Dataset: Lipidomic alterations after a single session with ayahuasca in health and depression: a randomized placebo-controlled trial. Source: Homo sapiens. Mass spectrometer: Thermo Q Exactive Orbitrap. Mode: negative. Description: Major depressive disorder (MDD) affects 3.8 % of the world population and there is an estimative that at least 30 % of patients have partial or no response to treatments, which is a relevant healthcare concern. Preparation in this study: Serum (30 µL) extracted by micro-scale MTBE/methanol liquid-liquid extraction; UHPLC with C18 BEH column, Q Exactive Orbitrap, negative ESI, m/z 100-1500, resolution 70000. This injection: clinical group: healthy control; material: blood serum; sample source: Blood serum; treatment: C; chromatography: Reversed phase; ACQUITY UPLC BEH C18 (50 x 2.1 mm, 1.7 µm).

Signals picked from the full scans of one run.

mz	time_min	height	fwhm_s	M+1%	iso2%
574.9652	9.84	1.1e5	12	-	-
221.9992	9.84	8.7e4	7	-	-
353.3424	9.86	2.4e5	45	-	-
157.0505	9.86	1.5e5	14	-	-
229.1079	9.86	1.3e5	20	-	-
642.2621	9.86	1.2e5	7	-	-
169.0169	9.86	1.1e5	7	-	-
419.2286	9.86	9.1e4	9	-	-
126.9871	9.86	8.9e4	9	-	-
471.2901	9.87	1.5e5	9	-	-
279.0389	9.87	1.3e5	9	-	-
245.1029	9.87	1.3e5	8	-	-
412.9502	9.87	1.2e5	9	-	-
269.0131	9.87	1.1e5	11	-	-
209.0671	9.87	1.1e5	12	-	-
345.2281	9.87	1.0e5	9	-	-
280.9742	9.88	1.3e5	14	-	-
331.1762	9.88	1.2e5	28	-	-
231.0872	9.88	1.1e5	11	-	-
215.1289	9.89	1.7e5	38	-	-
364.8890	9.89	1.3e5	32	-	-
267.2327	9.89	9.9e4	4	-	-
278.0004	9.91	1.1e5	8	-	-
298.2467	9.91	1.1e5	9	-	-
270.2522	9.92	1.2e5	16	-	-
341.2696	9.92	1.0e5	6	-	-
459.2603	9.93	1.7e5	6	-	-
125.0971	9.94	1.5e5	36	-	-
558.3016	9.94	1.5e5	10	-	-
767.2855	9.94	1.4e5	18	-	-
347.1710	9.94	1.2e5	5	-	-
159.1027	9.94	1.2e5	15	-	-
301.9804	9.94	9.8e4	7	-	-
313.9310	9.95	2.7e5	59	-	-
461.2398	9.95	1.7e5	21	-	-
448.9967	9.95	1.4e5	12	-	-
216.9886	9.95	1.4e5	9	-	-
241.1807	9.95	1.3e5	9	-	-
473.2771	9.95	1.2e5	8	-	-
156.0050	9.95	1.1e5	7	-	-
853.5897	9.97	1.4e5	10	-	-
137.0274	9.98	4.4e5	18	-	-
637.3058	9.98	1.9e5	30	-	-
686.5685	9.98	1.7e5	21	-	-
375.8943	9.98	1.5e5	12	-	-
693.2468	9.98	1.5e5	10	-	-
341.1963	9.98	1.3e5	9	-	-
301.0106	9.98	1.3e5	4	-	-
681.3015	9.98	1.3e5	9	-	-
229.0445	9.98	1.2e5	4	-	-
465.0407	9.98	1.1e5	10	-	-
285.2073	9.98	1.0e5	4	-	-
169.1232	9.98	9.0e4	7	-	-
155.1077	9.99	1.3e5	7	-	-
192.1395	9.99	1.2e5	7	-	-
112.0016	9.99	1.1e5	23	-	-
257.0518	9.99	1.0e5	9	-	-
333.1555	9.99	8.9e4	6	-	-
677.6089	10.00	1.2e5	4	-	-
173.0817	10.00	9.7e4	11	-	-
664.3802	10.01	2.0e5	9	-	-
229.1444	10.01	1.6e5	21	-	-
531.2837	10.01	1.4e5	4	-	-
315.1811	10.01	1.2e5	9	-	-
407.2649	10.01	1.2e5	10	-	-
490.2502	10.01	1.1e5	6	-	-
178.1235	10.01	1.0e5	6	-	-
302.9989	10.03	1.8e5	69	-	-
100.9335	10.03	1.3e5	5	-	-
421.3002	10.03	1.3e5	7	-	-
294.1792	10.03	1.1e5	7	-	-
619.3256	10.03	1.0e5	22	-	-
301.1294	10.03	1.0e5	14	-	-
271.2281	10.04	1.6e5	30	-	-
301.1656	10.04	1.4e5	14	-	-
285.2707	10.05	1.7e5	4	-	-
826.5602	10.05	1.4e5	15	-	-
217.0898	10.05	1.3e5	5	-	-
387.3296	10.05	1.3e5	5	-	-
469.3117	10.05	1.2e5	12	-	-
375.1661	10.06	1.5e5	25	-	-
224.0232	10.06	1.4e5	7	-	-
243.1601	10.06	1.3e5	24	-	-
361.1868	10.06	1.2e5	36	-	-
163.0400	10.06	9.3e4	6	-	-
101.0607	10.08	2.6e5	36	-	-
467.2862	10.08	2.3e5	22	-	-
866.5910	10.08	2.3e5	22	-	-
353.9290	10.08	1.4e5	7	-	-
327.2540	10.09	1.7e5	29	-	-
486.3097	10.09	1.5e5	32	-	-
465.3519	10.09	1.3e5	8	-	-
347.1711	10.09	1.2e5	5	-	-
465.4308	10.10	1.4e5	7	-	-
380.0326	10.11	4.2e5	20	-	-
585.3301	10.11	4.2e5	9	44	-
355.0106	10.11	3.5e5	84	-	-
407.2824	10.11	1.7e5	9	-	-
173.0453	10.11	1.3e5	4	-	-
549.5251	10.12	4.5e5	30	57	-
